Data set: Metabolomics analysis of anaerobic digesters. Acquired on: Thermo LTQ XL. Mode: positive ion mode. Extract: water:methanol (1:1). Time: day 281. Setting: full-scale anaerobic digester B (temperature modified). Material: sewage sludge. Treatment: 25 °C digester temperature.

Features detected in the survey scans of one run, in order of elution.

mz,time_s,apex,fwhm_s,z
268.098,612,4.1e4,14,-
414.321,612,2.6e4,19,-
114.091,612,1.6e4,14,-
175.107,612,1.4e4,19,-
343.019,613,2.6e4,13,-
370.295,613,2.2e4,19,-
165.116,613,1.6e4,12,-
166.113,613,1.6e4,15,-
286.102,613,1.5e4,14,-
164.099,613,1.3e4,6,-
151.096,613,1.3e4,20,-
570.163,614,3.7e4,27,-
286.107,614,3.1e4,15,-
164.103,614,2.1e4,22,-
330.151,614,2.1e4,11,-
546.399,614,1.8e4,19,-
146.099,614,1.2e4,20,-
325.072,615,3.5e4,4,-
374.228,615,1.5e4,15,-
60.044,616,4.1e5,23,-
166.106,616,1.7e5,16,-
136.940,616,3.7e4,4,-
178.125,616,2.7e4,18,-
197.059,616,2.5e4,15,-
226.122,616,1.5e4,12,-
202.155,616,1.2e4,12,-
177.142,616,1.0e4,9,-
341.024,617,3.9e5,27,-
179.004,617,4.0e4,11,-
150.094,617,1.6e4,25,-
269.101,617,1.4e4,7,-
331.197,617,1.1e4,12,-
77.070,617,1.1e4,8,-
306.264,617,9.7e3,12,-
277.052,618,2.6e4,12,-
286.129,618,1.5e4,10,-
401.287,618,9.7e3,9,-
303.059,619,6.1e4,6,-
158.996,619,2.8e4,13,-
164.171,619,1.3e4,17,-
165.109,620,2.9e5,17,-
449.216,620,7.4e4,10,-
181.028,620,7.2e4,13,-
286.122,620,3.9e4,21,-
286.107,620,3.2e4,11,-
200.023,621,4.3e5,13,-
88.075,621,7.2e4,12,-
303.061,621,5.5e4,4,-
263.178,621,4.8e4,10,-
326.066,621,4.4e4,13,-
281.189,621,4.1e4,9,-
401.177,621,3.3e4,6,-
246.145,621,2.5e4,19,-
218.033,621,2.3e4,15,-
378.979,621,2.1e4,9,-
146.094,621,1.5e4,9,-
347.192,621,1.3e4,12,-
479.276,621,1.3e4,19,-
268.084,621,1.2e4,12,-
305.087,621,1.0e4,6,-
140.001,622,8.1e4,12,-
192.141,622,4.8e4,22,-
219.017,622,4.6e4,11,-
81.988,622,4.2e4,18,-
246.206,622,3.1e4,17,-
523.302,622,2.4e4,11,-
567.328,622,2.0e4,7,-
242.087,622,1.7e4,19,-
221.113,622,1.2e4,10,-
260.044,622,1.1e4,22,-
77.071,622,1.1e4,5,-
176.139,623,2.5e5,10,-
101.071,623,5.7e4,14,-
158.996,623,4.2e4,5,-
326.068,623,3.4e4,12,-
170.128,623,3.0e4,13,-
146.093,623,2.8e4,6,-
288.118,623,2.1e4,10,-
164.117,623,1.9e4,6,-
317.182,623,1.6e4,17,-
360.213,623,1.5e4,18,-
204.141,623,1.4e4,17,-
196.952,623,1.8e4,11,-
139.097,623,1.7e4,4,-
136.940,624,5.4e4,9,-
627.111,624,8.9e3,7,-
186.995,625,3.5e5,4,-
363.005,625,5.3e4,7,-
286.125,625,2.0e4,35,-
199.039,625,1.8e4,11,-
278.955,625,1.5e4,4,-
217.105,625,9.6e3,5,-
450.650,626,3.6e4,6,2
222.005,626,2.8e4,11,-
212.086,626,2.0e4,16,-
419.276,626,1.9e4,8,-
218.943,626,1.7e4,4,-
347.032,627,2.3e5,7,1
593.201,627,1.4e5,4,1
180.978,627,7.5e4,7,-
156.042,627,3.4e4,6,-
331.079,627,3.1e4,4,-
240.999,627,2.8e4,11,-
463.303,627,2.6e4,9,-
609.175,627,1.8e4,12,-
366.054,627,1.5e4,5,-
160.034,628,2.5e4,8,-
406.072,628,2.4e4,8,-
122.964,628,2.2e4,10,-
82.944,628,2.0e4,3,-
344.985,629,8.3e4,9,-
308.087,629,2.4e4,7,-
242.038,629,1.6e4,5,-
104.107,629,1.1e4,18,-
80.948,630,1.1e5,12,-
140.068,630,1.0e5,19,-
369.014,630,8.1e4,10,-
65.012,630,2.4e4,3,-
204.967,630,2.0e4,10,-
164.948,631,2.3e4,7,-
241.110,631,2.1e4,7,-
122.964,631,1.6e4,6,-
104.990,631,4.0e5,10,-
186.987,631,6.2e4,11,-
239.111,631,3.4e4,10,-
448.978,631,3.2e4,15,-
451.016,631,2.5e4,15,-
62.981,631,2.4e4,23,-
507.329,631,2.2e4,18,-
180.987,631,2.2e4,8,-
121.974,631,1.6e4,6,-
186.991,632,1.8e5,8,-
105.023,632,1.0e5,6,-
104.986,632,7.3e4,14,-
261.094,632,2.6e4,3,-
65.019,633,2.1e5,13,-
106.996,633,6.0e4,5,-
287.117,633,4.2e4,7,-
64.030,633,4.1e4,7,-
543.151,633,2.9e4,4,-
381.047,633,2.5e4,7,-
447.076,634,2.7e5,12,1
611.081,634,8.8e4,12,-
186.977,634,3.3e4,10,-
499.186,634,2.4e4,8,-
490.964,634,2.1e4,4,-
105.242,634,1.5e4,7,-
254.983,635,4.1e4,13,-
90.055,635,2.8e4,7,-
521.169,635,2.5e4,7,-
64.008,635,1.8e4,11,-
529.078,636,1.4e5,15,-
104.987,636,9.7e4,10,-
216.022,636,4.0e4,10,-
299.044,636,3.9e4,19,-
186.983,636,3.7e4,17,-
187.007,636,3.4e4,9,-
568.176,636,2.5e4,18,-
134.019,637,6.4e4,12,-
269.010,637,5.7e4,7,-
269.011,637,4.9e4,36,-
172.979,637,1.5e4,10,-
186.999,637,3.0e5,12,-
186.991,637,2.5e5,8,-
268.992,637,1.3e5,20,-
271.002,637,1.2e5,27,-
239.101,637,4.2e4,9,-
269.004,638,1.9e5,11,-
268.989,638,7.8e4,6,-
298.025,638,5.2e4,21,-
693.087,638,5.0e4,15,-
350.992,638,4.3e4,21,-
61.310,638,2.7e4,46,-
367.069,638,2.7e4,16,-
283.051,638,2.5e4,8,-
186.984,639,4.6e4,19,-
269.019,639,3.4e4,13,-
325.071,639,1.7e4,10,-
146.019,640,4.2e5,13,-
331.081,640,4.5e4,6,-
82.026,641,1.6e5,31,-
598.013,641,6.6e4,17,-
88.075,641,4.2e4,13,-
66.149,641,2.8e4,38,-
309.099,642,1.5e5,5,-
241.000,642,2.0e4,7,-
120.519,642,1.3e4,9,-
597.010,644,3.6e5,24,-
186.991,644,3.1e5,6,-
64.017,644,1.8e5,3,-
65.019,644,1.8e5,15,-
187.003,644,1.0e5,11,-
186.987,644,1.0e5,11,-
269.014,644,6.5e4,5,-
186.959,644,5.5e4,29,-
353.006,644,5.2e4,23,-
187.032,644,4.9e4,27,-
351.012,644,4.2e4,15,-
64.001,644,4.2e4,60,-
64.008,644,3.7e4,29,-
